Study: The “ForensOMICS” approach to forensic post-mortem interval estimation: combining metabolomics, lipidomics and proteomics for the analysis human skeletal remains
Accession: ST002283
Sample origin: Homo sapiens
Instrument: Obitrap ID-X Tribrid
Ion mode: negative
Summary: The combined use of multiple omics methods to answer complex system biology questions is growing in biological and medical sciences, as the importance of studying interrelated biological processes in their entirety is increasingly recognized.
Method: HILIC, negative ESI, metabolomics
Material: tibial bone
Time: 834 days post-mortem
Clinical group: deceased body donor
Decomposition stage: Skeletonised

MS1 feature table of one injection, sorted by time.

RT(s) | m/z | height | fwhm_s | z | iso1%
98 | 564.277 | 1.4e5 | 8 | - | -
98 | 507.219 | 1.3e5 | 4 | - | -
98 | 439.230 | 1.3e5 | 6 | - | -
98 | 641.325 | 1.3e5 | 7 | - | -
98 | 578.256 | 1.3e5 | 5 | - | -
98 | 552.240 | 1.2e5 | 7 | - | -
98 | 712.363 | 1.1e5 | 5 | - | -
98 | 542.258 | 1.1e5 | 5 | - | -
98 | 481.204 | 1.0e5 | 6 | - | -
98 | 441.209 | 1.0e5 | 8 | - | -
98 | 795.400 | 9.5e4 | 4 | - | -
98 | 503.201 | 9.4e4 | 2 | - | -
98 | 732.334 | 9.4e4 | 3 | - | -
98 | 404.169 | 8.6e4 | 4 | - | -
98 | 777.390 | 8.4e4 | 4 | - | -
98 | 738.341 | 8.3e4 | 6 | - | -
98 | 669.354 | 7.8e4 | 10 | - | -
98 | 825.406 | 7.6e4 | 4 | - | -
98 | 458.187 | 6.8e4 | 4 | - | -
98 | 989.469 | 6.2e4 | 5 | - | -
98 | 635.278 | 5.4e4 | 7 | - | -
99 | 570.287 | 2.0e5 | 6 | - | -
99 | 509.235 | 2.0e5 | 6 | 1 | 47
99 | 442.192 | 1.9e5 | 6 | - | -
99 | 541.261 | 1.8e5 | 4 | - | -
99 | 453.209 | 1.8e5 | 5 | - | -
99 | 455.225 | 1.7e5 | 6 | - | -
99 | 465.209 | 1.7e5 | 8 | - | -
99 | 596.303 | 1.6e5 | 8 | - | -
99 | 400.182 | 1.5e5 | 6 | - | -
99 | 745.239 | 1.5e5 | 4 | - | -
99 | 473.235 | 1.5e5 | 6 | - | -
99 | 524.247 | 1.5e5 | 6 | - | -
99 | 539.245 | 1.4e5 | 6 | 1 | 56
99 | 627.310 | 1.4e5 | 5 | - | -
99 | 677.324 | 1.4e5 | 8 | - | -
99 | 487.251 | 1.3e5 | 6 | - | -
99 | 626.314 | 1.3e5 | 5 | - | -
99 | 398.166 | 1.3e5 | 5 | - | -
99 | 756.318 | 1.3e5 | 5 | - | -
99 | 444.971 | 1.3e5 | 5 | - | -
99 | 454.192 | 1.3e5 | 8 | - | -
99 | 425.214 | 1.2e5 | 4 | - | -
99 | 655.340 | 1.2e5 | 6 | - | -
99 | 750.379 | 1.2e5 | 4 | - | -
99 | 610.283 | 1.1e5 | 5 | - | -
99 | 629.326 | 1.1e5 | 4 | - | -
99 | 550.262 | 1.1e5 | 5 | - | -
99 | 582.251 | 1.1e5 | 8 | - | -
99 | 592.271 | 1.1e5 | 4 | - | -
99 | 764.354 | 1.0e5 | 5 | - | -
99 | 522.231 | 1.0e5 | 3 | - | -
99 | 663.312 | 9.9e4 | 6 | - | -
99 | 695.335 | 9.9e4 | 8 | - | -
99 | 621.298 | 9.3e4 | 8 | - | -
99 | 683.337 | 9.3e4 | 6 | - | -
99 | 524.282 | 9.1e4 | 4 | - | -
99 | 451.229 | 9.0e4 | 5 | - | -
99 | 386.166 | 8.8e4 | 4 | - | -
99 | 837.409 | 8.6e4 | 7 | - | -
99 | 607.323 | 8.3e4 | 5 | - | -
99 | 569.256 | 8.2e4 | 8 | - | -
99 | 388.183 | 8.1e4 | 8 | - | -
99 | 628.330 | 8.0e4 | 8 | - | -
99 | 406.148 | 7.8e4 | 4 | - | -
99 | 809.414 | 7.5e4 | 5 | - | -
99 | 675.312 | 7.2e4 | 6 | - | -
99 | 541.224 | 6.6e4 | 3 | - | -
99 | 536.281 | 6.0e4 | 6 | - | -
99 | 496.257 | 5.4e4 | 6 | - | -
100 | 598.282 | 2.0e5 | 6 | - | -
100 | 493.240 | 2.0e5 | 7 | - | -
100 | 410.166 | 1.9e5 | 5 | - | -
100 | 681.355 | 1.9e5 | 8 | - | -
100 | 665.325 | 1.8e5 | 6 | - | -
100 | 513.230 | 1.8e5 | 4 | - | -
100 | 527.245 | 1.7e5 | 5 | 1 | 43
100 | 584.302 | 1.7e5 | 7 | - | -
100 | 640.329 | 1.7e5 | 5 | - | -
100 | 471.220 | 1.6e5 | 4 | - | -
100 | 547.250 | 1.6e5 | 6 | - | -
100 | 495.219 | 1.5e5 | 6 | - | -
100 | 453.246 | 1.5e5 | 6 | - | -
100 | 598.318 | 1.5e5 | 2 | - | -
100 | 430.193 | 1.4e5 | 6 | - | -
100 | 637.330 | 1.4e5 | 7 | - | -
100 | 651.309 | 1.4e5 | 5 | - | -
100 | 515.245 | 1.4e5 | 5 | - | -
100 | 521.234 | 1.3e5 | 6 | - | -
100 | 586.281 | 1.3e5 | 4 | - | -
100 | 424.182 | 1.2e5 | 8 | - | -
100 | 533.234 | 1.2e5 | 4 | - | -
100 | 427.230 | 1.2e5 | 5 | - | -
100 | 486.218 | 1.2e5 | 6 | - | -
100 | 571.271 | 1.2e5 | 4 | - | -
100 | 501.230 | 1.1e5 | 6 | - | -
100 | 540.278 | 1.1e5 | 7 | - | -
100 | 665.360 | 1.1e5 | 11 | - | -
100 | 464.212 | 1.1e5 | 6 | - | -
100 | 639.344 | 1.1e5 | 9 | - | -
